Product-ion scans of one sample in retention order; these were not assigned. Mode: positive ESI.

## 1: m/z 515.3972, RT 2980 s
tall [>20%]: 515.3926 | short [<5%]: 85.1005 / 89.0597 / 101.0709 / 174.9727 / 175.9704 / 197.9888 / 217.1058 / 256.2653 / 257.2667 / 474.2880 / 513.3356 / 513.3909 / 513.4083

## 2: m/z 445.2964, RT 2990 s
tall [>20%]: 443.3341 / 445.2933 | medium [5-20%]: 223.0630 / 225.0438 / 319.1519 / 369.2982 / 389.2291 | short [<5%]: 73.0471 / 74.0962 / 81.0694 / 95.0858 / 101.0717 / 189.0150 / 204.1020 / 207.0327 / 217.1034 / 359.0301 / 387.2502 / 390.2335 / 442.3201 / 443.2062 / 443.2992

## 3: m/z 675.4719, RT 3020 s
tall [>20%]: 675.4661 | medium [5-20%]: 81.0310 / 117.0904 | short [<5%]: 59.0488 / 73.0280 / 89.0603 / 99.0806 / 101.0604 / 103.0762 / 115.0757 / 219.1595 / 309.2786 / 375.2358 / 387.2382 / 433.2762 / 447.2941 / 505.3335 / 535.3473 / 549.3607 / 607.4024 / 673.3916 / 673.4534

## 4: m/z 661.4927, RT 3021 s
tall [>20%]: 661.4869 | short [<5%]: 59.0495 / 81.0313 / 87.0445 / 89.0598 / 101.0708 / 103.0760 / 115.0757 / 117.0910 / 133.0866 / 196.1698 / 213.1965 / 283.2638 / 311.2943 / 375.2339 / 389.2491 / 419.2634 / 447.2894 / 491.3204 / 523.3629 / 535.3475 / 659.4680

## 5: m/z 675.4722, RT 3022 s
tall [>20%]: 675.4663 | short [<5%]: 59.0489 / 81.0309 / 87.0434 / 89.0601 / 101.0597 / 103.0755 / 117.0930 / 233.1737 / 283.2634 / 284.2683 / 433.2753 / 447.2926 / 477.3036 / 491.3212 / 505.3369 / 535.3455 / 549.3583 / 607.4025 / 621.4185 / 673.3889 / 673.4449

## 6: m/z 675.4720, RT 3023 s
tall [>20%]: 675.4661 | short [<5%]: 59.0489 / 73.0283 / 81.0308 / 85.0649 / 89.0601 / 99.0810 / 101.0594 / 101.0711 / 103.0757 / 115.0754 / 117.0909 / 309.2799 / 389.2499 / 447.2947 / 491.3210 / 505.3337 / 563.3762 / 593.3860 / 607.4015 / 651.4250 / 665.4438

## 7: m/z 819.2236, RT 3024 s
tall [>20%]: 87.0441 / 89.0598 / 99.0804 / 101.0595 / 101.0960 / 103.0756 / 115.0760 / 117.0909 / 161.1174 / 186.1242 / 433.2778 / 491.3206 / 535.3469 / 549.3608 / 593.3883 / 607.4031 / 651.4285 / 665.4446 / 709.4724 / 723.4873 / 767.5140 / 819.2166

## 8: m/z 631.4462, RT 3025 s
tall [>20%]: 631.4397 | short [<5%]: 73.0285 / 87.0801 / 89.0596 / 101.0586 / 101.0713 / 103.0752 / 117.0909 / 309.2776 / 317.1936 / 357.2214 / 419.2635 / 433.2778 / 447.2944 / 465.3150 / 477.3077 / 491.3226 / 607.3989 / 629.4029 / 629.4230 / 629.4598 / 629.5067

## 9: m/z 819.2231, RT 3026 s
tall [>20%]: 81.0313 / 89.0596 / 99.0808 / 101.0596 / 103.0754 / 115.0758 / 117.0909 / 208.1379 / 433.2783 / 447.2937 / 491.3215 / 505.3366 / 535.3449 / 549.3615 / 593.3889 / 607.4033 / 651.4284 / 665.4467 / 709.4722 / 753.4993 / 811.5410 / 819.2154

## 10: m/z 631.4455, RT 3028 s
tall [>20%]: 631.4398 | short [<5%]: 59.0489 / 73.0292 / 89.0604 / 99.0794 / 101.0603 / 101.0713 / 103.0752 / 117.0909 / 129.0908 / 133.0866 / 195.1007 / 213.1106 / 284.2658 / 309.2822 / 345.1619 / 377.2435 / 389.2533 / 419.2631 / 549.3600 / 629.4200 / 629.4828

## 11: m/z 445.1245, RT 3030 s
tall [>20%]: 443.3345 | medium [5-20%]: 191.1161 / 210.1103 / 225.0429 / 359.0281 / 361.0232 / 443.3008 | short [<5%]: 73.0473 / 211.1151 / 275.1096 / 331.1881 / 333.1335 / 341.0163 / 342.0172 / 442.3234 / 442.3542 / 443.2029 / 443.2169 / 443.2579

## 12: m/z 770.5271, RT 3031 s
tall [>20%]: 59.0489 / 81.0312 / 87.0443 / 87.0804 / 89.0598 / 99.0808 / 103.0752 / 115.0752 / 117.0912 / 186.1245 / 389.2507 / 433.2776 / 447.2926 / 491.3193 / 505.3362 / 549.3619 / 563.3763 / 607.4019 / 651.4305 / 665.4440 / 709.4724 / 770.5170

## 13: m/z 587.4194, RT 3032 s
tall [>20%]: 587.4139 | short [<5%]: 101.0706 / 103.0396 / 255.2325 / 284.2659 / 304.2621 / 309.2780 / 585.3978

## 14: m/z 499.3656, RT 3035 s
tall [>20%]: 499.3613 | short [<5%]: 71.0857 / 74.0968 / 89.0603 / 90.9764 / 101.0707 / 191.0295 / 222.1462 / 305.1607 / 313.2743 / 363.1769 / 425.3577 / 429.2933 / 443.2966 / 457.3268 / 463.2775 / 496.3330 / 497.3241 / 497.3445 / 497.3592 / 497.3784 / 497.4194

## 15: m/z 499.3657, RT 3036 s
tall [>20%]: 499.3614 | short [<5%]: 101.0702 / 237.0782 / 243.1205 / 291.1570 / 444.3018 / 463.2829 / 497.3460 / 497.3860 / 497.4157

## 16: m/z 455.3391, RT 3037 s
tall [>20%]: 455.3346 | medium [5-20%]: 453.3190 | short [<5%]: 328.2292 / 382.2187 / 413.2692

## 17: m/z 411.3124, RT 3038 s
tall [>20%]: 411.3084 | short [<5%]: 59.0600 / 71.0519 / 121.1001 / 190.1282 / 221.0555 / 256.0670 / 278.2110 / 284.2042 / 293.1293 / 301.1434 / 312.2370 / 329.1737 / 344.2029 / 345.1995 / 346.2013 / 409.1865 / 409.2167 / 409.2539 / 409.2925 / 409.3259 / 409.3573

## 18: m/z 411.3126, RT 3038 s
tall [>20%]: 411.3082 | short [<5%]: 83.0858 / 94.0734 / 105.0708 / 189.0152 / 189.0650 / 209.0745 / 220.1302 / 251.0934 / 279.1575 / 284.2025 / 296.2559 / 301.1412 / 309.1485 / 346.2003 / 369.1638 / 371.1642 / 377.1664 / 392.3124 / 409.2191 / 409.2552 / 409.2915

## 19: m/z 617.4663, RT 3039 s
tall [>20%]: 617.4605 | short [<5%]: 81.0303 / 89.0593 / 101.0707 / 133.0849 / 175.1346 / 205.1432 / 215.1252 / 233.1747 / 283.2599 / 293.1405 / 303.1853 / 320.2552 / 339.1790 / 431.3621 / 433.2812 / 447.2886 / 549.3607 / 614.4311 / 615.3967 / 615.4449 / 615.4863

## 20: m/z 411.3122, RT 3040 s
tall [>20%]: 411.3087 | short [<5%]: 89.0596 / 95.0866 / 101.0727 / 111.1170 / 118.9852 / 126.0916 / 135.1174 / 137.0604 / 198.1451 / 225.1232 / 231.0852 / 231.1388 / 278.2090 / 293.1682 / 301.1414 / 341.1730 / 344.1982 / 344.9754 / 362.2661 / 409.2202 / 409.2923

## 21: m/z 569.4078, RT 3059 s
tall [>20%]: 569.4028 | short [<5%]: 89.0598 / 99.1159 / 101.0711 / 283.2835 / 284.2845 / 285.2888 / 537.3002 / 566.3753 / 567.3361 / 567.3893

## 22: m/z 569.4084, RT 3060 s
tall [>20%]: 569.4030 | short [<5%]: 89.0596 / 537.2979

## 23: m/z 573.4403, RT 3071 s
tall [>20%]: 570.4069 / 571.4096 / 573.4348 | short [<5%]: 569.4084

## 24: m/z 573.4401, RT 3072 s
tall [>20%]: 570.4070 / 573.4344 | medium [5-20%]: 571.4092 | short [<5%]: 89.0596 / 101.0603 / 569.4010

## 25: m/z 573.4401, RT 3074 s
tall [>20%]: 573.4350 | medium [5-20%]: 570.4072 / 571.4100 | short [<5%]: 101.0713 / 115.0871 / 460.3950

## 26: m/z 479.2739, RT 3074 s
tall [>20%]: 479.2695 | medium [5-20%]: 309.2792 / 477.3070 / 477.3554 | short [<5%]: 74.0954 / 85.1021 / 89.0597 / 199.0951 / 235.1326 / 257.1714 / 283.1779 / 285.1294 / 304.2650 / 310.2825 / 344.2013 / 345.2042 / 413.2640 / 437.1926 / 463.3150 / 476.2910 / 477.2664 / 477.2786

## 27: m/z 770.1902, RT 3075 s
tall [>20%]: 73.0283 / 81.0312 / 87.0443 / 89.0600 / 99.0808 / 101.0597 / 103.0758 / 115.0757 / 117.0910 / 161.1181 / 186.1241 / 208.1377 / 389.2523 / 433.2774 / 491.3193 / 549.3599 / 607.4012 / 651.4295 / 665.4432 / 709.4730 / 723.4874 / 770.1823

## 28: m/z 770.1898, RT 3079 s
tall [>20%]: 81.0311 / 89.0598 / 99.0806 / 101.0601 / 103.0755 / 115.0754 / 117.0911 / 129.0917 / 186.1242 / 389.2510 / 433.2788 / 447.2944 / 491.3200 / 505.3358 / 549.3611 / 563.3777 / 607.4044 / 651.4280 / 665.4452 / 709.4711 / 767.5129 / 770.1824

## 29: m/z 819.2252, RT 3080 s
tall [>20%]: 73.0278 / 81.0308 / 87.0805 / 89.0598 / 99.0804 / 101.0598 / 103.0757 / 115.0757 / 117.0915 / 161.1181 / 186.1241 / 199.1327 / 433.2770 / 491.3200 / 535.3469 / 549.3618 / 593.3882 / 607.4034 / 651.4302 / 665.4439 / 709.4711 / 819.2157

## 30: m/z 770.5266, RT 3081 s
tall [>20%]: 73.0286 / 81.0314 / 87.0443 / 89.0597 / 99.0805 / 103.0758 / 115.0758 / 117.0910 / 208.1370 / 237.1575 / 389.2520 / 433.2779 / 447.2935 / 491.3197 / 505.3356 / 549.3607 / 593.3878 / 607.4019 / 709.4696 / 723.4855 / 767.5110 / 770.5184

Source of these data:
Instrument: maXis
Preparation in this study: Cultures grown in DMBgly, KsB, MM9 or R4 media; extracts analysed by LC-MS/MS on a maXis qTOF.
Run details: run type: medium control; medium: MM9
Data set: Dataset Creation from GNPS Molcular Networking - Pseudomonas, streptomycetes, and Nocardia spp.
